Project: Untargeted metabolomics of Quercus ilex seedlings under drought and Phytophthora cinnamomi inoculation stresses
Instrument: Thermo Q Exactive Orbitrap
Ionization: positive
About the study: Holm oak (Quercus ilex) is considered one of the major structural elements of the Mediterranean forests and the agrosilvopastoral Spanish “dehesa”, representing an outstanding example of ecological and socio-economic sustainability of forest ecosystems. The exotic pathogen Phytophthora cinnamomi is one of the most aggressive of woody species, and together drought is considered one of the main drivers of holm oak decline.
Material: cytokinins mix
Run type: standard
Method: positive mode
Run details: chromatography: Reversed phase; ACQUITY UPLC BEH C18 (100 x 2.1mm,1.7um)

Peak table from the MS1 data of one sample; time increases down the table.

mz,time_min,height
198.9849,13.07,4.0e5
124.9757,13.08,1.3e6
249.0642,13.08,1.3e6
112.0756,13.08,1.1e6
131.1064,13.08,8.9e5
174.0283,13.08,8.6e5
227.1247,13.08,7.7e5
221.0692,13.08,7.5e5
103.9778,13.08,7.1e5
123.0801,13.08,7.0e5
548.8372,13.08,6.9e5
382.8673,13.08,6.7e5
136.0040,13.08,6.4e5
262.9921,13.08,5.7e5
513.3698,13.08,5.6e5
255.1199,13.08,5.5e5
233.0693,13.08,5.2e5
457.2710,13.08,5.2e5
284.9356,13.08,5.1e5
444.8884,13.08,5.1e5
207.0172,13.08,4.9e5
255.9438,13.08,4.7e5
176.0226,13.09,1.4e6
208.0111,13.09,1.4e6
249.1006,13.09,1.3e6
112.0069,13.09,1.3e6
138.9891,13.09,1.1e6
136.0355,13.09,1.0e6
479.2608,13.09,8.0e5
106.9994,13.09,7.9e5
200.9609,13.09,6.3e5
429.2396,13.09,5.9e5
395.1372,13.09,4.7e5
219.0536,13.10,8.9e5
203.9435,13.10,6.2e5
183.0423,13.10,6.1e5
223.0936,13.10,5.5e5
133.9725,13.10,4.8e5
182.0287,13.10,4.5e5
172.0323,13.12,1.3e6
119.9818,13.12,1.1e6
201.0430,13.12,1.1e6
132.9025,13.12,8.6e5
71.9879,13.12,7.8e5
139.9877,13.12,7.6e5
89.9607,13.12,7.4e5
319.1128,13.12,7.2e5
148.1326,13.12,6.8e5
295.1061,13.12,6.8e5
76.0472,13.12,6.6e5
250.9362,13.12,6.3e5
116.3738,13.12,5.8e5
117.6025,13.12,5.6e5
192.9793,13.12,5.6e5
189.0520,13.12,4.8e5
354.2483,13.12,4.6e5
127.0476,13.12,4.4e5
178.9806,13.12,3.7e5
171.1376,13.12,3.5e5
318.1179,13.13,1.4e6
306.9319,13.13,1.4e6
159.9900,13.13,1.4e6
186.0069,13.13,1.2e6
302.9633,13.13,1.0e6
306.8712,13.13,1.0e6
124.9721,13.13,9.3e5
240.8805,13.13,9.0e5
84.9572,13.13,8.2e5
98.9611,13.13,7.5e5
180.9996,13.13,7.3e5
235.0484,13.13,7.1e5
148.9737,13.13,6.8e5
399.2413,13.13,6.6e5
120.9589,13.13,6.4e5
226.9986,13.13,5.5e5
168.0258,13.13,5.3e5
227.0886,13.13,5.1e5
131.9951,13.13,5.0e5
308.8678,13.13,4.4e5
238.8837,13.14,1.3e6
262.9158,13.14,1.1e6
132.1017,13.14,9.8e5
189.0431,13.14,9.3e5
259.0660,13.14,8.8e5
182.9726,13.14,7.2e5
328.8994,13.14,7.0e5
156.0416,13.14,7.0e5
164.0011,13.14,6.8e5
314.8865,13.14,5.8e5
237.0125,13.14,5.1e5
279.9104,13.14,4.9e5
204.9761,13.15,1.2e6
201.0061,13.15,1.1e6
140.0679,13.15,1.1e6
168.9474,13.15,8.2e5
326.9029,13.15,6.4e5
281.0541,13.15,6.2e5
123.0031,13.15,5.8e5
176.9804,13.15,4.4e5
160.9597,13.16,1.3e6
326.8770,13.16,9.8e5
265.0227,13.16,8.6e5
202.9874,13.16,6.4e5
116.9936,13.16,6.2e5
107.9596,13.16,6.0e5
167.9824,13.16,5.3e5
139.0255,13.16,4.8e5
99.9689,13.16,4.6e5
242.0097,13.16,4.1e5
152.0082,13.18,1.3e6
105.9627,13.18,1.1e6
167.0127,13.18,1.1e6
207.0014,13.18,1.0e6
108.9258,13.18,8.6e5
170.9440,13.18,6.9e5
193.9749,13.18,6.3e5
209.0001,13.18,6.2e5
290.8552,13.18,4.8e5
106.9634,13.18,4.6e5
196.9518,13.18,4.0e5
178.9745,13.19,1.3e6
185.0310,13.19,1.0e6
192.9235,13.19,9.7e5
233.9500,13.19,9.2e5
190.9790,13.19,7.6e5
162.9584,13.19,6.8e5
194.9205,13.19,6.2e5
292.9074,13.19,5.6e5
338.8972,13.19,5.5e5
374.8527,13.19,5.0e5
112.9216,13.19,4.2e5
165.9845,13.19,4.1e5
118.9203,13.19,3.6e5
167.9630,13.19,3.2e5
130.9650,13.20,1.5e6
177.9573,13.20,1.3e6
204.9690,13.20,1.0e6
186.9942,13.20,9.1e5
182.9363,13.20,6.7e5
215.9586,13.20,6.6e5
128.9887,13.20,6.4e5
110.9229,13.20,5.4e5
235.9468,13.20,5.3e5
402.8575,13.20,5.0e5
207.0172,13.20,4.5e5
146.9485,13.20,4.5e5
196.9554,13.20,4.3e5
109.9585,13.20,4.2e5
188.9909,13.20,4.1e5
116.9923,13.21,1.4e6
170.9775,13.21,1.4e6
370.9234,13.21,1.4e6
186.9808,13.21,1.3e6
242.9247,13.21,1.2e6
243.9722,13.21,1.1e6
117.9820,13.21,1.0e6
398.9284,13.21,9.3e5
372.9200,13.21,8.6e5
155.0007,13.21,7.8e5
129.9593,13.21,6.7e5
266.9982,13.21,5.6e5
161.9856,13.21,5.5e5
374.9193,13.21,5.4e5
234.9719,13.21,5.3e5
253.0182,13.21,5.0e5
201.9239,13.21,4.6e5
208.8996,13.21,4.6e5
134.9805,13.21,4.2e5
155.0386,13.21,3.7e5
152.9690,13.21,3.7e5
414.9441,13.23,9.6e5
220.9918,13.23,9.0e5
166.9456,13.23,7.2e5
277.0208,13.23,6.9e5
422.8948,13.23,6.6e5
116.9479,13.23,6.0e5
275.9984,13.23,5.7e5
130.9234,13.23,5.4e5
424.8917,13.23,4.2e5
173.9470,13.23,3.8e5
450.9002,13.23,3.1e5
202.9835,13.24,1.4e6
247.0159,13.24,1.4e6
229.0145,13.24,7.6e5
182.9631,13.24,6.9e5
352.9736,13.24,5.9e5
466.9158,13.24,5.5e5
132.9203,13.24,5.4e5
171.9497,13.24,5.3e5
133.9759,13.24,5.2e5
106.9568,13.24,5.1e5
320.9479,13.24,5.1e5
438.9105,13.24,4.8e5
171.0092,13.24,4.7e5
242.9937,13.24,4.5e5
223.9895,13.24,4.0e5
198.0282,13.24,3.5e5
138.9830,13.25,1.3e6
280.9401,13.25,8.8e5
154.9554,13.25,5.9e5
228.9001,13.25,5.5e5
218.9559,13.28,1.2e6
227.9559,13.28,1.2e6
214.9282,13.28,5.4e5
232.9351,13.28,4.4e5
220.9513,13.28,4.2e5
354.8664,13.28,3.3e5
233.0001,13.29,8.5e5
152.0083,13.29,7.0e5
206.9028,13.29,6.6e5
219.0205,13.29,6.3e5
430.8611,13.29,6.2e5
290.9003,13.29,5.6e5
234.9074,13.29,5.1e5
284.9065,13.29,4.9e5
364.9107,13.29,4.6e5
257.9586,13.29,4.3e5
229.9517,13.29,4.3e5
143.9985,13.29,4.2e5
128.9795,13.29,4.1e5
292.8974,13.29,3.5e5
186.9298,13.29,3.2e5
211.9532,13.29,3.0e5
171.9788,13.29,2.8e5
284.9712,13.29,2.7e5
252.9449,13.29,2.4e5
204.0557,13.29,2.3e5
158.9218,13.29,2.3e5
188.0606,13.29,2.2e5
241.9271,13.29,2.2e5
107.0281,13.30,1.0e6
332.8844,13.30,8.6e5
217.0679,13.30,8.0e5
160.9897,13.30,7.5e5
270.9553,13.30,6.6e5
126.9812,13.30,5.9e5
157.9776,13.30,4.0e5
231.0111,13.30,3.1e5
247.0117,13.30,3.0e5
146.0026,13.30,2.8e5
171.0258,13.30,2.6e5
229.0678,13.30,2.6e5
231.0471,13.30,2.4e5
171.9887,13.30,2.3e5
219.0263,13.30,2.1e5
174.9879,13.30,1.6e5
282.9063,13.32,7.2e5
146.9737,13.32,6.2e5
225.9559,13.32,5.7e5
180.0279,13.32,4.3e5
178.9997,13.32,4.3e5
148.0018,13.32,3.6e5
282.9824,13.32,2.3e5
303.9217,13.32,1.9e5
350.9217,13.32,1.6e5
167.0309,13.33,3.3e5
250.9562,13.33,2.3e5
174.0319,13.34,1.2e6
103.9553,13.34,4.4e5
121.1010,13.34,3.4e5
146.9801,13.34,2.2e5
173.9612,13.34,2.1e5
182.1020,13.36,9.0e5
398.8621,13.36,5.9e5
348.8568,13.36,3.6e5
245.9786,13.36,2.8e5
397.8769,13.36,2.1e5
298.9507,13.36,2.0e5
117.9913,13.36,2.0e5
87.9602,13.37,4.1e5
251.9089,13.37,2.3e5
98.9794,13.37,2.2e5
173.0207,13.37,2.1e5
195.9932,13.37,2.1e5
193.0857,13.37,1.9e5
133.9614,13.37,1.9e5
149.0959,13.37,1.8e5
191.1427,13.38,1.3e6
180.0863,13.38,1.0e6
210.0182,13.38,9.0e5
198.0969,13.38,7.0e5
218.9842,13.38,6.2e5
159.0649,13.38,5.8e5
189.1271,13.38,5.2e5
197.0026,13.38,4.1e5
467.8075,13.38,3.2e5
223.9973,13.38,3.0e5
181.1220,13.38,2.2e5
345.9054,13.38,2.0e5
102.0547,13.38,1.8e5
235.1688,13.38,1.6e5
230.9349,13.40,1.3e6
184.9293,13.40,9.4e5
86.9525,13.40,9.2e5
213.9524,13.40,8.5e5
346.8907,13.40,7.4e5
120.9944,13.40,5.4e5
236.9838,13.40,4.1e5
210.0969,13.40,3.8e5
175.9880,13.40,3.2e5
239.9785,13.40,2.8e5
375.8515,13.40,2.8e5
240.9759,13.40,2.7e5
227.9744,13.40,2.7e5
205.1221,13.40,2.6e5
216.9479,13.40,2.1e5
118.9833,13.40,2.1e5
141.0023,13.41,1.0e6
88.9682,13.41,9.9e5
379.8751,13.41,8.4e5
294.9194,13.41,5.2e5
183.9214,13.41,4.8e5
464.8126,13.41,3.7e5
100.9317,13.41,3.2e5
259.9579,13.41,2.1e5
360.8697,13.41,2.0e5
169.9900,13.43,2.2e5
196.0121,13.43,2.0e5
181.0857,13.43,1.5e5
121.0282,13.43,1.5e5
245.9850,13.44,4.8e5
370.8803,13.44,2.6e5
163.9827,13.44,2.5e5
332.8749,13.44,2.3e5
110.0316,13.44,1.8e5
183.1376,13.44,1.8e5
152.9028,13.44,1.7e5
165.9806,13.45,6.4e5
198.9086,13.45,4.7e5
185.9372,13.45,3.7e5
237.9829,13.45,3.4e5
323.8803,13.45,2.8e5
311.9363,13.45,2.4e5
137.9898,13.45,2.3e5
225.1482,13.45,2.0e5
412.8411,13.45,2.0e5
384.8462,13.45,1.9e5
140.0703,13.45,1.8e5
216.9790,13.45,1.7e5
178.9634,13.45,1.5e5
233.9583,13.46,5.9e5
145.0857,13.46,3.6e5
202.9399,13.46,3.0e5
167.9634,13.46,1.9e5
220.1176,13.46,1.4e5
117.9709,13.48,7.5e5
148.9756,13.48,3.2e5
173.0441,13.48,1.5e5
85.9446,13.49,1.5e5
133.1009,13.51,1.5e5
163.9708,13.52,4.5e5
102.9474,13.52,3.7e5
127.0751,13.52,2.7e5
271.9088,13.52,2.5e5
239.9352,13.52,2.0e5
133.9658,13.53,9.1e5
279.9029,13.53,1.8e5
97.9685,13.53,1.5e5
193.1585,13.53,1.2e5
530.7634,13.55,2.2e5
104.0703,13.55,1.6e5
213.9587,13.56,3.5e5
194.0737,13.56,1.4e5
204.0077,13.56,1.2e5
163.9693,13.57,4.4e5
222.9682,13.57,1.7e5
188.0076,13.57,1.6e5
163.9829,13.60,3.2e5
259.9642,13.60,3.2e5
213.1122,13.60,1.7e5
120.9806,13.61,7.9e5
327.9037,13.61,3.2e5
263.9923,13.61,1.5e5
596.7138,13.63,1.9e5
290.9142,13.63,1.7e5
184.9884,13.63,1.5e5
223.9674,13.63,1.2e5
268.8905,13.65,1.3e5
120.0196,13.65,1.3e5
155.9743,13.65,1.2e5
299.9090,13.67,1.8e5
211.9402,13.67,1.2e5
427.4324,13.68,1.3e5
136.0616,13.68,1.2e5
85.0646,13.68,1.1e5
163.9874,13.70,2.7e5
272.9033,13.70,2.1e5
280.9038,13.70,1.6e5
110.0316,13.70,1.3e5
127.0499,13.70,1.3e5
190.9891,13.72,5.6e5
163.9835,13.72,3.4e5
425.8263,13.72,1.2e5
85.9446,13.72,1.1e5
171.0283,13.74,1.3e5
297.9202,13.74,1.3e5
140.0704,13.75,1.5e5
152.0703,13.75,1.3e5
327.8493,13.78,1.3e5
216.9791,13.78,1.3e5
